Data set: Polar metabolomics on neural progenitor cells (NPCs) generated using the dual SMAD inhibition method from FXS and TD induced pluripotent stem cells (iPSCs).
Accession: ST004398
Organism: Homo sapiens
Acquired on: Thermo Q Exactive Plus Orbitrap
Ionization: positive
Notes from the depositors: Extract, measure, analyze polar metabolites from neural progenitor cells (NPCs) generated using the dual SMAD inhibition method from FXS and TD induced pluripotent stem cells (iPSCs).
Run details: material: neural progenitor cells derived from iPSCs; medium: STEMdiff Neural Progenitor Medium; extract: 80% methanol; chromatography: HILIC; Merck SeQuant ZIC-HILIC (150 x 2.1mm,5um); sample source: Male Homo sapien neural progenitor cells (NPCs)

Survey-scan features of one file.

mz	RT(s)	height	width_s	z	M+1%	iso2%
385.127	578	1.0e5	10	-	-	-
224.073	578	8.2e4	11	-	-	-
186.112	578	4.8e4	23	-	-	-
185.117	578	4.7e4	11	-	-	-
186.149	578	4.6e4	17	-	-	-
319.072	580	5.4e5	10	-	-	-
134.027	580	3.7e5	13	-	-	-
267.064	580	2.6e5	13	-	-	-
262.139	580	1.6e5	13	-	-	-
322.016	580	6.7e4	10	-	-	-
358.876	581	2.6e5	19	-	-	-
278.994	581	1.7e5	14	-	-	-
320.021	581	1.3e5	16	-	-	-
376.971	581	1.3e5	13	-	-	-
341.054	581	9.1e4	7	-	-	-
498.809	581	8.3e4	19	-	-	-
280.990	581	7.0e4	9	-	-	-
198.112	581	4.9e4	21	-	-	-
113.060	581	4.9e4	14	-	-	-
90.018	581	4.3e4	13	-	-	-
115.054	581	4.2e4	13	-	-	-
389.132	583	3.5e5	10	-	-	-
243.026	583	1.5e5	20	-	-	-
304.161	583	1.2e5	13	-	-	-
316.894	583	7.9e4	17	-	-	-
261.030	583	6.9e4	7	-	-	-
234.077	583	6.5e4	16	-	-	-
261.037	583	6.5e4	20	-	-	-
188.092	583	5.3e4	24	-	-	-
225.196	583	4.8e4	29	-	-	-
256.928	584	3.7e5	23	-	-	-
112.051	584	2.9e5	10	-	-	-
407.269	584	2.8e5	366	-	-	-
278.910	584	1.8e5	14	-	-	-
346.041	584	1.8e5	9	-	-	-
394.091	584	1.6e5	10	-	-	-
277.103	584	1.4e5	16	-	-	-
436.866	584	1.4e5	17	-	-	-
456.840	584	9.2e4	23	-	-	-
469.049	584	8.6e4	6	-	-	-
190.071	584	7.5e4	13	-	-	-
211.096	584	6.1e4	33	-	-	-
105.070	584	5.4e4	46	-	-	-
212.106	584	5.3e4	11	-	-	-
237.016	584	4.9e4	6	-	-	-
252.144	584	3.8e4	10	-	-	-
173.128	584	3.8e4	19	-	-	-
292.103	585	2.7e5	10	-	-	-
380.858	585	1.3e5	16	-	-	-
273.037	585	1.3e5	11	-	-	-
336.105	585	7.1e4	10	-	-	-
219.005	585	7.0e4	7	-	-	-
176.961	585	6.7e4	20	-	-	-
172.146	585	5.7e4	20	-	-	-
313.029	585	5.6e4	6	-	-	-
158.922	585	4.8e4	9	-	-	-
104.103	587	7.1e4	17	-	-	-
379.916	587	6.5e4	21	-	-	-
377.229	587	5.8e4	34	-	-	-
159.100	587	5.1e4	130	-	-	-
205.082	588	2.4e5	13	-	-	-
262.907	588	8.7e4	17	-	-	-
127.050	588	4.8e4	22	-	-	-
276.155	590	2.0e5	14	-	-	-
435.937	590	9.0e4	11	-	-	-
105.104	590	8.5e4	16	-	-	-
135.080	590	6.9e4	50	-	-	-
457.919	590	6.9e4	7	-	-	-
136.112	590	5.1e4	46	-	-	-
170.092	590	4.9e4	19	-	-	-
141.091	590	4.5e4	10	-	-	-
360.140	590	4.2e4	9	-	-	-
137.107	590	4.1e4	19	-	-	-
105.045	590	4.1e4	13	-	-	-
355.971	591	1.9e5	11	-	-	-
175.083	591	1.3e5	13	-	-	-
339.046	591	1.3e5	11	-	-	-
461.187	591	9.9e4	11	-	-	-
213.094	591	6.4e4	106	-	-	-
201.999	591	6.2e4	7	-	-	-
291.118	591	4.7e4	7	-	-	-
181.001	593	2.5e5	10	-	-	-
276.005	593	2.4e5	10	-	-	-
417.029	593	1.8e5	9	-	-	-
199.024	593	1.5e5	9	-	-	-
377.953	593	6.6e4	10	-	-	-
122.996	593	6.2e4	7	-	-	-
132.115	593	4.8e4	13	-	-	-
120.056	593	4.3e4	9	-	-	-
399.144	593	4.1e4	13	-	-	-
705.022	594	2.7e5	9	-	-	-
725.925	594	1.8e5	19	-	-	-
602.029	594	1.5e5	10	-	-	-
388.181	594	1.3e5	19	-	-	-
764.082	594	1.1e5	7	-	-	-
104.110	594	9.5e4	17	-	-	-
727.003	594	8.9e4	10	-	-	-
824.968	594	8.2e4	9	-	-	-
106.087	594	7.8e4	76	-	-	-
389.345	594	5.5e4	9	-	-	-
786.062	594	4.9e4	6	-	-	-
470.143	594	4.6e4	14	-	-	-
188.129	594	4.5e4	17	-	-	-
627.949	595	3.3e5	16	1	29	24
262.050	595	2.9e5	20	-	-	-
567.062	595	1.2e5	13	-	-	-
169.097	595	5.5e4	19	-	-	-
139.050	595	5.3e4	82	-	-	-
553.061	597	9.5e4	13	-	-	-
359.085	597	9.2e4	7	-	-	-
912.005	597	5.8e4	6	-	-	-
103.062	597	4.8e4	11	-	-	-
649.931	597	4.1e4	10	-	-	-
589.044	598	3.3e5	16	1	22	-
97.029	598	1.7e5	11	-	-	-
567.969	598	1.4e5	17	-	-	-
123.075	598	1.2e5	34	-	-	-
612.119	598	1.1e5	11	-	-	-
348.140	598	8.8e4	29	-	-	-
214.099	598	8.3e4	80	-	-	-
212.105	598	7.3e4	14	-	-	-
546.999	598	6.3e4	13	-	-	-
214.253	598	5.8e4	59	-	-	-
324.217	598	5.7e4	17	-	-	-
187.108	598	5.4e4	19	-	-	-
168.065	598	5.3e4	23	-	-	-
186.008	598	5.3e4	36	-	-	-
171.157	598	4.5e4	13	-	-	-
617.822	600	2.4e5	22	-	-	-
398.068	600	1.8e5	9	-	-	-
176.038	600	1.3e5	13	-	-	-
611.026	600	1.3e5	11	-	-	-
706.367	600	1.1e5	11	-	-	-
551.952	600	6.8e4	13	-	-	-
464.976	600	5.7e4	6	-	-	-
265.125	600	5.1e4	10	-	-	-
426.991	601	1.6e5	11	-	-	-
366.096	601	1.0e5	10	-	-	-
311.090	601	9.5e4	11	-	-	-
212.084	601	7.0e4	24	-	-	-
747.907	601	6.9e4	22	-	-	-
290.146	601	6.3e4	10	-	-	-
145.051	601	4.9e4	17	-	-	-
112.112	601	4.0e4	16	-	-	-
560.470	601	3.8e4	19	-	-	-
618.072	603	3.5e5	17	-	-	-
319.113	603	2.1e5	9	-	-	-
364.171	603	1.8e5	9	-	-	-
309.165	603	1.7e5	14	-	-	-
706.225	603	1.1e5	20	-	-	-
313.112	603	8.0e4	9	-	-	-
213.048	603	6.4e4	9	-	-	-
336.894	603	6.2e4	14	-	-	-
396.197	603	5.6e4	9	-	-	-
551.968	603	4.9e4	9	-	-	-
589.951	603	4.8e4	14	-	-	-
226.180	603	4.6e4	20	-	-	-
274.014	603	4.5e4	9	-	-	-
617.947	604	2.8e5	17	-	-	-
529.986	604	2.5e5	22	-	-	-
364.065	604	1.8e5	10	-	-	-
618.323	604	1.6e5	13	-	-	-
303.047	604	1.1e5	13	-	-	-
705.939	604	1.1e5	14	-	-	-
266.109	604	8.0e4	27	-	-	-
232.169	604	4.3e4	26	-	-	-
538.083	605	1.6e5	10	-	-	-
706.511	605	7.3e4	17	-	-	-
436.866	605	6.7e4	12	-	-	-
259.957	605	5.4e4	43	-	-	-
105.034	605	4.8e4	10	-	-	-
123.081	605	4.4e4	20	-	-	-
197.128	605	4.2e4	23	-	-	-
267.107	607	2.9e5	32	-	-	-
618.198	607	2.0e5	17	-	-	-
300.983	607	1.7e5	49	-	-	-
380.857	607	1.4e5	17	-	-	-
205.118	607	6.5e4	6	-	-	-
316.894	607	5.2e4	9	-	-	-
168.102	607	5.1e4	26	-	-	-
265.097	607	4.5e4	16	-	-	-
134.045	608	3.3e5	13	-	-	-
177.051	608	3.2e5	10	-	-	-
139.098	608	1.5e5	36	-	-	-
706.082	608	1.4e5	16	-	-	-
306.094	608	1.4e5	6	-	-	-
278.910	608	1.1e5	16	-	-	-
333.058	608	8.0e4	13	-	-	-
358.875	608	6.4e4	36	-	-	-
236.149	608	5.8e4	14	-	-	-
201.123	608	4.4e4	17	-	-	-
181.122	608	4.0e4	30	-	-	-
283.019	610	4.3e5	10	-	-	-
127.039	610	2.3e5	10	-	-	-
225.016	610	1.8e5	10	-	-	-
243.026	610	1.5e5	10	-	-	-
88.039	610	6.5e4	19	-	-	-
261.037	611	2.2e5	11	-	-	-
207.005	611	1.0e5	11	-	-	-
278.063	611	7.8e4	9	-	-	-
